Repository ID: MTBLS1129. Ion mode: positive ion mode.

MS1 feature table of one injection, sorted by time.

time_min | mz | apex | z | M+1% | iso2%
0.48 | 232.013 | 1.3e4 | - | - | -
0.48 | 270.952 | 1.1e4 | - | - | -
0.48 | 337.063 | 6.5e3 | 1 | 23 | 33
0.48 | 232.996 | 3.1e3 | - | - | -
0.48 | 172.976 | 6.6e3 | - | - | -
0.50 | 266.030 | 3.9e3 | - | - | -
0.50 | 167.013 | 3.4e3 | - | - | -
0.50 | 646.036 | 3.2e3 | 1 | 25 | -
0.51 | 123.040 | 5.5e3 | - | - | -
0.51 | 198.029 | 4.3e3 | 2 | 18 | -
0.51 | 255.003 | 3.1e3 | - | - | -
0.51 | 195.968 | 1.6e4 | - | - | -
0.51 | 139.531 | 1.4e4 | - | - | -
0.52 | 146.028 | 1.8e4 | 1 | 13 | -
0.52 | 192.032 | 1.5e4 | - | - | -
0.52 | 156.041 | 1.3e4 | - | - | -
0.52 | 77.039 | 1.2e4 | - | - | -
0.52 | 88.023 | 9.9e3 | - | - | -
0.52 | 288.064 | 6.8e3 | - | - | -
0.53 | 247.044 | 2.2e4 | - | - | -
0.53 | 188.128 | 1.1e4 | 1 | 17 | -
0.53 | 140.068 | 8.0e3 | - | - | -
0.53 | 154.991 | 5.8e3 | - | - | -
0.53 | 185.023 | 4.3e3 | - | - | -
0.53 | 217.067 | 4.3e3 | - | - | -
0.53 | 160.133 | 1.3e4 | 1 | 8 | -
0.53 | 202.038 | 8.4e3 | - | - | -
0.53 | 319.138 | 5.4e3 | - | - | -
0.53 | 254.011 | 3.1e3 | - | - | -
0.53 | 434.119 | 2.9e3 | 2 | 40 | -
0.54 | 515.144 | 5.0e3 | 2 | 41 | -
0.54 | 176.128 | 4.8e3 | - | - | -
0.54 | 371.114 | 2.3e4 | - | - | -
0.54 | 186.113 | 1.5e4 | - | - | -
0.54 | 113.035 | 1.4e4 | - | - | -
0.54 | 136.062 | 1.3e4 | - | - | -
0.54 | 274.188 | 1.2e4 | - | - | -
0.54 | 166.086 | 9.1e3 | - | - | -
0.54 | 112.050 | 7.8e3 | - | - | -
0.54 | 178.086 | 7.0e3 | - | - | -
0.54 | 304.162 | 5.5e3 | - | - | -
0.54 | 542.069 | 4.7e3 | - | - | -
0.54 | 517.261 | 3.7e3 | - | - | -
0.54 | 189.009 | 3.4e3 | - | - | -
0.54 | 596.169 | 3.3e3 | 2 | 46 | -
0.54 | 196.986 | 2.9e3 | - | - | -
0.55 | 172.134 | 1.1e4 | - | - | -
0.55 | 155.030 | 1.1e4 | 2 | 10 | -
0.55 | 174.149 | 6.5e3 | - | - | -
0.55 | 324.061 | 5.8e3 | 1 | 16 | -
0.55 | 231.085 | 3.1e3 | - | - | -
0.55 | 110.011 | 1.9e4 | - | - | -
0.55 | 201.006 | 1.7e4 | - | - | -
0.55 | 170.015 | 1.5e4 | - | - | -
0.55 | 309.049 | 1.3e4 | - | - | -
0.55 | 110.976 | 1.2e4 | - | - | -
0.55 | 318.093 | 1.1e4 | - | - | -
0.55 | 234.028 | 9.6e3 | - | - | -
0.55 | 234.134 | 8.1e3 | - | - | -
0.55 | 206.035 | 5.9e3 | - | - | -
0.55 | 405.199 | 5.6e3 | 1 | 19 | -
0.55 | 154.035 | 4.6e3 | - | - | -
0.55 | 260.047 | 3.4e3 | - | - | -
0.55 | 416.059 | 3.0e3 | - | - | -
0.56 | 252.988 | 2.3e4 | - | - | -
0.56 | 297.014 | 2.3e4 | - | - | -
0.56 | 113.963 | 2.1e4 | - | - | -
0.56 | 244.117 | 2.0e4 | 1 | 16 | -
0.56 | 375.011 | 1.9e4 | - | - | -
0.56 | 152.004 | 1.7e4 | - | - | -
0.56 | 387.045 | 1.7e4 | 1 | 11 | -
0.56 | 226.961 | 1.4e4 | - | - | -
0.56 | 250.129 | 1.3e4 | - | - | -
0.56 | 315.023 | 8.6e3 | - | - | -
0.56 | 119.019 | 8.3e3 | - | - | -
0.56 | 236.073 | 7.9e3 | - | - | -
0.56 | 266.023 | 7.6e3 | - | - | -
0.56 | 343.018 | 6.6e3 | - | - | -
0.56 | 194.027 | 6.4e3 | 2 | 15 | -
0.56 | 304.959 | 6.4e3 | - | - | -
0.56 | 270.999 | 4.7e3 | - | - | -
0.56 | 301.012 | 4.4e3 | - | - | -
0.56 | 173.011 | 4.2e3 | - | - | -
0.56 | 294.014 | 4.1e3 | - | - | -
0.56 | 318.997 | 3.7e3 | - | - | -
0.56 | 237.027 | 1.8e4 | - | - | -
0.56 | 346.998 | 1.0e4 | - | - | -
0.56 | 424.996 | 6.4e3 | - | - | -
0.56 | 356.047 | 4.8e3 | - | - | -
0.56 | 502.987 | 4.3e3 | 1 | 22 | -
0.56 | 299.022 | 4.2e3 | - | - | -
0.56 | 312.025 | 3.7e3 | - | - | -
0.56 | 158.505 | 3.7e3 | - | - | -
0.56 | 369.150 | 3.1e3 | - | - | -
0.56 | 267.002 | 3.1e3 | - | - | -
0.56 | 377.023 | 3.1e3 | - | - | -
0.57 | 277.032 | 1.2e4 | - | - | -
0.57 | 145.050 | 3.5e3 | - | - | -
0.57 | 167.510 | 3.0e3 | - | - | -
0.57 | 134.118 | 1.5e4 | - | - | -
0.57 | 338.184 | 9.2e3 | 1 | 17 | -
0.57 | 302.971 | 7.5e3 | - | - | -
0.57 | 282.016 | 4.3e3 | - | - | -
0.57 | 106.028 | 3.5e3 | - | - | -
0.58 | 96.045 | 2.3e4 | - | - | -
0.58 | 80.050 | 6.8e3 | - | - | -
0.58 | 105.045 | 3.2e3 | - | - | -
0.59 | 313.053 | 3.1e3 | - | - | -
0.59 | 362.006 | 3.1e3 | - | - | -
0.59 | 324.045 | 7.6e3 | 1 | 16 | -
0.59 | 135.028 | 3.3e3 | - | - | -
0.60 | 272.967 | 9.4e3 | - | - | -
0.60 | 308.092 | 9.0e3 | - | - | -
0.60 | 235.015 | 3.5e3 | - | - | -
0.60 | 137.320 | 2.4e4 | - | - | -
0.60 | 193.003 | 1.3e4 | - | - | -
0.60 | 272.970 | 1.1e4 | - | - | -
0.60 | 205.021 | 1.0e4 | - | - | -
0.60 | 251.071 | 7.0e3 | - | - | -
0.60 | 117.520 | 5.4e3 | - | - | -
0.60 | 357.037 | 4.8e3 | - | - | -
0.60 | 409.001 | 4.5e3 | 1 | 24 | -
0.60 | 418.049 | 4.4e3 | 1 | 17 | -
0.60 | 453.028 | 4.0e3 | - | - | -
0.60 | 311.030 | 3.6e3 | - | - | -
0.60 | 206.030 | 3.2e3 | - | - | -
0.60 | 120.020 | 3.1e3 | - | - | -
0.60 | 216.020 | 3.1e3 | - | - | -
0.61 | 237.989 | 9.7e3 | - | - | -
0.61 | 275.162 | 7.3e3 | - | - | -
0.61 | 374.026 | 5.0e3 | - | - | -
0.61 | 234.028 | 3.7e3 | - | - | -
0.62 | 317.982 | 3.2e3 | - | - | -
0.63 | 258.946 | 5.8e3 | - | - | -
0.63 | 282.016 | 5.9e3 | - | - | -
0.63 | 136.062 | 3.6e3 | - | - | -
0.64 | 277.035 | 5.8e3 | - | - | -
0.64 | 229.034 | 3.6e3 | - | - | -
0.64 | 341.050 | 3.2e3 | - | - | -
0.64 | 229.155 | 5.7e3 | - | - | -
0.64 | 218.983 | 3.5e3 | - | - | -
0.65 | 279.092 | 6.0e3 | - | - | -
0.65 | 220.026 | 4.1e3 | - | - | -
0.65 | 110.010 | 1.3e4 | - | - | -
0.67 | 276.089 | 1.3e4 | - | - | -
0.67 | 334.094 | 4.6e3 | - | - | -
0.67 | 320.946 | 5.7e3 | - | - | -
0.67 | 150.077 | 3.5e3 | - | - | -
0.68 | 280.092 | 1.5e4 | - | - | -
0.68 | 282.119 | 1.1e4 | - | - | -
0.68 | 186.029 | 7.0e3 | - | - | -
0.68 | 281.020 | 5.0e3 | - | - | -
0.68 | 364.120 | 4.9e3 | - | - | -
0.68 | 116.511 | 3.4e3 | - | - | -
0.68 | 296.031 | 1.2e4 | - | - | -
0.68 | 255.003 | 1.1e4 | - | - | -
0.68 | 221.017 | 1.0e4 | - | - | -
0.68 | 470.998 | 5.5e3 | - | - | -
0.68 | 253.985 | 4.7e3 | - | - | -
0.68 | 135.029 | 3.9e3 | - | - | -
0.68 | 167.998 | 3.0e3 | - | - | -
0.69 | 130.050 | 2.1e4 | - | - | -
0.69 | 348.069 | 1.4e4 | 1 | 10 | -
0.69 | 172.015 | 1.4e4 | 2 | 17 | -
0.69 | 232.013 | 1.3e4 | - | - | -
0.69 | 288.962 | 1.1e4 | - | - | -
0.69 | 320.030 | 1.1e4 | - | - | -
0.69 | 175.024 | 1.1e4 | - | - | -
0.69 | 278.020 | 1.1e4 | - | - | -
0.69 | 158.154 | 9.5e3 | 1 | 11 | -
0.69 | 510.010 | 9.1e3 | 1 | 17 | -
0.69 | 361.032 | 8.9e3 | - | - | -
0.69 | 125.517 | 8.1e3 | - | - | -
0.69 | 181.020 | 8.1e3 | 2 | 20 | -
0.69 | 366.035 | 7.2e3 | - | - | -
0.69 | 371.052 | 6.7e3 | 1 | 12 | 28
0.69 | 389.027 | 6.6e3 | 1 | 23 | -
0.69 | 252.968 | 5.8e3 | - | - | -
0.69 | 532.999 | 5.8e3 | - | - | -
0.69 | 358.994 | 5.5e3 | - | - | -
0.69 | 426.973 | 5.2e3 | - | - | -
0.69 | 268.036 | 5.2e3 | - | - | -
0.69 | 327.044 | 4.2e3 | 1 | 21 | 32
0.69 | 134.522 | 3.9e3 | - | - | -
0.69 | 338.040 | 3.5e3 | - | - | -
0.69 | 313.018 | 3.4e3 | - | - | -
0.69 | 297.039 | 3.4e3 | - | - | -
0.69 | 472.063 | 3.3e3 | - | - | -
0.69 | 209.000 | 3.0e3 | - | - | -
0.69 | 440.990 | 2.9e3 | - | - | -
0.70 | 273.041 | 1.1e4 | - | - | -
0.70 | 257.059 | 6.2e3 | - | - | -
0.70 | 227.035 | 5.4e3 | - | - | -
0.70 | 403.984 | 3.1e3 | - | - | -
0.70 | 350.058 | 3.0e3 | 1 | 23 | -
0.70 | 455.950 | 3.0e3 | - | - | -
0.70 | 325.007 | 3.3e3 | - | - | -
0.71 | 241.156 | 2.9e3 | - | - | -
0.72 | 174.992 | 5.9e3 | - | - | -
0.73 | 248.149 | 1.5e4 | - | - | -
